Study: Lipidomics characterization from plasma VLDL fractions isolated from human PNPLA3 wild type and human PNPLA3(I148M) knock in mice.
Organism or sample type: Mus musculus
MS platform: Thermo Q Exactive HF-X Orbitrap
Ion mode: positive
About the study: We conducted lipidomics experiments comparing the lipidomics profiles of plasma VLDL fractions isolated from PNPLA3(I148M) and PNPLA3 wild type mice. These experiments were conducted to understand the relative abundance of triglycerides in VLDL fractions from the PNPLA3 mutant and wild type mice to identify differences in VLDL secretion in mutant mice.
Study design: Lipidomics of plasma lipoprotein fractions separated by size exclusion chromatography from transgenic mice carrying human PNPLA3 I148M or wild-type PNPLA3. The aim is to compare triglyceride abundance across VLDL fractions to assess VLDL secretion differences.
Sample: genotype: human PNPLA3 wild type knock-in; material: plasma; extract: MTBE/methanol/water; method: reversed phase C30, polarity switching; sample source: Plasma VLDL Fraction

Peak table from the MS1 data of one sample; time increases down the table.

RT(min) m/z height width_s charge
16.39 503.494 1.4e5 12 -
16.39 209.165 1.3e5 64 -
16.39 309.167 1.3e5 44 -
16.41 557.446 1.3e5 47 -
16.42 712.609 2.0e5 8 -
16.45 369.351 1.8e5 12 -
16.45 271.176 1.4e5 19 -
16.45 494.476 1.3e5 13 -
16.47 606.509 1.6e5 6 -
16.48 588.557 2.7e5 11 1
16.49 506.473 3.0e5 14 -
16.49 246.120 1.4e5 43 -
16.51 295.249 1.4e5 78 -
16.55 505.509 4.7e5 153 1
16.55 221.101 1.3e5 33 -
16.57 233.154 1.4e5 38 -
16.58 648.572 3.7e5 9 1
16.58 802.632 2.4e5 14 1
16.60 274.201 1.4e5 77 -
16.61 256.087 1.5e5 22 -
16.61 337.138 1.3e5 36 -
16.63 804.591 3.5e5 7 1
16.63 610.520 1.6e5 11 -
16.64 773.653 6.3e5 10 1
16.69 637.625 1.3e5 104 -
16.70 638.572 2.6e5 5 1
16.70 848.655 2.0e5 13 1
16.70 643.527 1.3e5 4 -
16.72 251.223 1.4e5 15 -
16.73 311.145 1.5e5 17 -
16.76 420.332 1.5e5 172 -
16.76 764.641 1.3e5 7 -
16.78 432.281 1.4e5 39 -
16.81 207.149 1.4e5 13 -
16.82 774.637 1.4e5 12 1
16.82 748.622 1.3e5 7 -
16.85 806.607 5.9e5 6 1
16.85 248.124 1.7e5 284 -
16.85 227.212 1.4e5 19 -
16.87 799.670 5.3e5 12 1
16.88 313.162 1.6e5 49 -
16.93 780.590 2.4e5 6 1
16.93 295.213 1.6e5 69 -
16.93 409.198 1.3e5 9 -
16.94 372.280 1.4e5 96 -
16.97 746.660 1.9e5 9 -
16.97 381.149 1.5e5 59 -
16.97 291.254 1.5e5 49 -
16.97 761.673 1.4e5 7 -
16.97 315.122 1.4e5 76 -
16.97 224.909 1.4e5 32 -
16.98 933.271 2.6e5 4 1
16.98 959.287 2.2e5 4 1
16.98 325.198 2.1e5 268 -
16.98 665.599 2.0e5 21 -
16.98 987.894 1.8e5 11 -
16.98 309.203 1.7e5 141 -
16.98 274.201 1.5e5 83 -
16.98 240.153 1.4e5 63 -
16.98 214.180 1.4e5 71 -
16.98 496.385 1.4e5 78 -
16.98 222.135 1.3e5 65 -
17.00 577.568 2.8e5 145 -
17.00 203.417 2.2e5 10 -
17.00 759.674 2.2e5 10 -
17.00 977.297 2.0e5 4 -
17.00 743.679 1.6e5 16 -
17.00 267.193 1.5e5 49 -
17.00 1008.867 1.4e5 6 -
17.00 725.688 1.3e5 16 -
17.01 824.653 3.0e5 12 1
17.01 235.130 2.3e5 384 -
17.01 770.690 2.0e5 136 -
17.01 726.612 2.0e5 17 -
17.01 203.423 1.8e5 6 -
17.01 747.523 1.7e5 22 -
17.01 497.425 1.6e5 136 -
17.01 266.147 1.4e5 75 -
17.01 219.086 1.3e5 10 -
17.03 748.522 1.8e5 19 -
17.03 716.552 1.4e5 87 -
17.03 203.150 1.3e5 85 -
17.04 214.050 2.0e5 363 -
17.04 637.625 1.8e5 33 -
17.04 817.652 1.7e5 17 -
17.04 240.171 1.7e5 48 -
17.04 751.633 1.5e5 41 -
17.04 307.188 1.4e5 5 -
17.04 740.579 1.4e5 44 -
17.06 246.101 6.2e5 456 -
17.06 240.190 1.4e5 97 -
17.07 313.198 2.0e5 237 -
17.10 816.648 3.2e5 19 -
17.10 522.508 1.4e5 58 -
17.12 729.689 2.5e5 6 1
17.12 728.679 1.6e5 4 -
17.12 341.112 1.4e5 10 -
17.12 251.223 1.3e5 19 -
17.13 369.352 5.9e5 12 1
17.13 961.831 4.8e5 6 1
